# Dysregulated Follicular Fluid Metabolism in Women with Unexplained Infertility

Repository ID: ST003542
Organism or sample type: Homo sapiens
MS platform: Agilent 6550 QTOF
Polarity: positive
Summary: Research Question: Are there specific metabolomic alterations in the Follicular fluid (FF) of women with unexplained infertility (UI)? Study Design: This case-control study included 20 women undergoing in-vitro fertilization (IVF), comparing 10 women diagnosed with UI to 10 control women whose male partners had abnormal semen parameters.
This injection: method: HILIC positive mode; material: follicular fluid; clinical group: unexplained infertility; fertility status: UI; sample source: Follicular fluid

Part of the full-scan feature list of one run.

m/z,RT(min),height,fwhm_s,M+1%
187.0728,12.07,3.9e3,40,-
260.1088,12.07,3.2e3,18,-
228.1217,12.07,3.0e3,29,-
639.3787,12.07,2.7e3,145,-
302.0850,12.13,1.4e4,19,-
278.1024,12.13,3.7e3,40,-
318.1155,12.13,3.2e3,15,-
476.2987,12.13,2.6e3,33,-
363.1727,12.13,2.6e3,27,-
229.0964,12.13,2.4e3,26,-
262.0699,12.18,1.7e4,304,-
198.0743,12.18,1.2e4,26,-
452.1365,12.18,9.4e3,22,-
246.0779,12.18,6.7e3,208,-
212.0554,12.18,5.9e3,25,-
148.0955,12.18,5.0e3,14,-
233.0815,12.18,4.1e3,294,-
145.1012,12.18,3.1e3,54,-
451.1364,12.18,2.9e3,14,-
480.2802,12.18,2.8e3,159,-
624.3339,12.18,2.4e3,36,-
241.1206,12.25,8.5e3,46,-
233.0613,12.25,6.2e3,25,-
427.1177,12.25,5.5e3,18,-
359.1381,12.25,4.0e3,25,-
376.1457,12.25,3.0e3,168,-
179.0538,12.25,2.8e3,33,-
145.0302,12.25,2.6e3,151,-
583.3251,12.25,2.3e3,25,-
335.0715,12.31,1.2e4,36,-
210.0749,12.31,1.0e4,46,-
244.1164,12.31,8.0e3,32,-
363.1475,12.31,5.7e3,14,-
363.0906,12.31,4.2e3,119,-
396.2223,12.31,3.9e3,33,-
467.2653,12.31,3.3e3,319,-
653.3623,12.31,3.0e3,109,-
364.1508,12.31,2.6e3,25,-
358.1406,12.36,1.6e4,28,-
292.0999,12.36,1.2e4,18,-
243.0456,12.36,1.2e4,33,-
268.0796,12.36,7.3e3,22,-
279.0967,12.36,4.4e3,47,-
551.3176,12.36,2.9e3,140,-
374.1031,12.36,2.5e3,32,-
240.0857,12.43,1.2e4,68,-
421.1092,12.43,9.7e3,29,-
130.0849,12.43,9.7e3,22,-
196.0585,12.43,9.5e3,25,-
291.0460,12.43,7.3e3,36,-
192.0701,12.43,6.0e3,18,-
163.0566,12.43,3.9e3,26,-
250.1267,12.43,3.4e3,32,-
203.1084,12.43,2.8e3,18,-
378.1636,12.43,2.6e3,56,-
332.1305,12.49,1.2e4,22,-
226.0689,12.49,1.2e4,60,-
247.0560,12.49,1.1e4,15,-
246.0931,12.49,5.0e3,39,-
245.1108,12.49,4.5e3,57,-
181.0512,12.49,4.3e3,18,-
173.0198,12.49,4.1e3,21,-
339.1803,12.49,3.7e3,120,-
203.0534,12.49,3.6e3,33,-
222.0944,12.49,3.4e3,22,-
408.1482,12.49,3.1e3,18,-
340.1522,12.49,3.0e3,107,-
167.0343,12.54,1.3e4,22,-
269.0380,12.54,7.2e3,18,-
353.0627,12.54,6.0e3,22,-
317.0827,12.54,5.6e3,61,-
273.0901,12.54,5.0e3,248,-
248.1098,12.54,4.1e3,130,-
413.1037,12.54,3.9e3,14,-
333.0570,12.54,3.8e3,22,-
439.0815,12.54,3.4e3,14,-
337.0895,12.54,3.2e3,46,-
244.0790,12.54,3.2e3,15,-
334.1395,12.54,3.1e3,387,-
271.1264,12.61,1.6e4,22,-
267.0978,12.61,1.4e4,21,-
367.0429,12.61,1.3e4,14,-
346.1090,12.61,9.9e3,21,-
227.0569,12.61,8.4e3,32,-
223.1056,12.61,7.4e3,28,-
541.1119,12.61,5.1e3,25,-
181.0944,12.61,4.7e3,21,-
277.1168,12.61,4.2e3,43,-
323.1613,12.61,4.1e3,28,-
245.0612,12.61,4.0e3,14,-
334.1089,12.61,4.0e3,154,-
104.9989,12.61,3.6e3,187,-
209.0678,12.61,3.6e3,50,-
184.1056,12.61,2.5e3,130,-
347.0726,12.67,1.5e4,28,-
278.1206,12.67,1.3e4,28,-
525.1380,12.67,9.8e3,28,-
326.1404,12.67,8.7e3,42,-
459.0902,12.67,5.3e3,21,-
475.0650,12.67,4.7e3,21,-
407.1125,12.67,3.6e3,28,-
303.1335,12.67,2.8e3,139,-
432.2749,12.67,2.3e3,18,-
138.0572,12.67,2.3e3,28,-
234.0750,12.72,1.2e4,25,-
390.1345,12.72,8.4e3,21,-
292.1361,12.72,6.6e3,28,-
423.0965,12.72,6.4e3,17,-
514.1876,12.72,5.4e3,17,-
406.1084,12.72,5.3e3,14,-
182.0802,12.72,4.6e3,32,-
255.1013,12.72,4.5e3,21,-
267.1326,12.72,4.5e3,105,-
282.0824,12.72,4.5e3,17,-
424.0983,12.72,4.3e3,14,-
362.1409,12.72,3.8e3,35,-
371.1044,12.72,3.6e3,21,-
247.0782,12.72,3.6e3,14,-
356.1180,12.72,2.9e3,42,-
324.1261,12.72,2.9e3,39,-
503.1157,12.72,2.8e3,21,-
495.1393,12.72,2.6e3,29,-
282.1145,12.72,2.5e3,25,-
261.0423,12.78,1.6e4,25,-
451.1026,12.78,1.4e4,29,-
103.0378,12.78,1.4e4,21,-
445.0762,12.78,1.3e4,25,-
219.0846,12.78,1.2e4,25,-
266.1192,12.78,1.2e4,299,-
461.0477,12.78,9.1e3,25,-
467.0790,12.78,8.9e3,29,-
215.0532,12.78,6.2e3,17,-
465.1543,12.78,5.1e3,35,-
291.1332,12.78,5.1e3,18,-
314.1409,12.78,5.0e3,25,-
200.0904,12.78,4.8e3,42,-
141.0164,12.78,4.3e3,17,-
173.0424,12.78,4.2e3,14,-
476.1343,12.78,3.9e3,25,-
331.1456,12.78,2.4e3,24,-
477.2512,12.78,2.4e3,96,-
430.1217,12.78,2.3e3,28,-
287.1564,12.84,7.3e3,17,-
112.0746,12.84,5.2e3,17,-
259.1077,12.84,4.8e3,129,-
272.0753,12.84,4.8e3,18,-
260.1476,12.84,4.7e3,17,-
381.0808,12.84,4.1e3,28,-
481.1363,12.84,3.9e3,28,-
446.1475,12.84,3.8e3,29,-
409.0718,12.89,1.9e4,28,15
253.1163,12.89,1.3e4,21,-
388.1428,12.89,1.0e4,49,-
454.1877,12.89,7.7e3,21,-
216.0850,12.89,5.8e3,35,-
260.1087,12.89,5.8e3,59,-
247.0410,12.89,5.0e3,25,-
253.1453,12.89,4.2e3,31,-
227.0996,12.89,3.9e3,14,-
392.1516,12.89,3.9e3,14,-
323.1688,12.89,3.8e3,32,-
313.0364,12.89,3.8e3,164,-
157.0961,12.89,2.2e3,31,-
140.0331,12.95,4.6e3,35,-
192.0756,12.95,3.9e3,28,-
367.1986,12.95,2.3e3,28,-
268.1675,12.95,2.3e3,52,-
335.0348,13.02,1.1e4,56,-
453.1013,13.02,9.9e3,17,-
474.1432,13.02,6.3e3,21,-
140.0696,13.02,5.3e3,17,-
574.1565,13.02,4.9e3,17,-
114.0902,13.02,3.7e3,132,-
215.0994,13.02,3.2e3,28,-
493.1480,13.02,3.2e3,25,-
258.0994,13.02,3.1e3,35,-
239.1095,13.02,2.7e3,31,-
349.1574,13.02,2.6e3,39,-
373.1860,13.02,2.3e3,213,-
319.0612,13.07,1.9e4,38,14
389.0661,13.07,1.6e4,31,-
124.0380,13.07,1.4e4,31,-
384.1113,13.07,1.0e4,31,-
405.0396,13.07,1.0e4,31,-
432.1651,13.07,7.4e3,21,-
336.0972,13.07,5.4e3,142,-
315.1524,13.07,5.3e3,14,-
379.0032,13.07,3.8e3,21,-
341.0490,13.07,3.6e3,13,-
103.0200,13.07,3.1e3,189,-
364.1217,13.07,3.0e3,18,-
270.0983,13.13,1.4e4,184,-
569.1637,13.13,1.1e4,17,-
467.1323,13.13,1.0e4,28,-
564.2079,13.13,7.1e3,17,-
231.0956,13.13,5.7e3,31,-
599.1744,13.13,5.6e3,13,-
314.1068,13.13,4.5e3,59,-
483.1125,13.13,4.4e3,21,-
279.0677,13.13,4.0e3,49,-
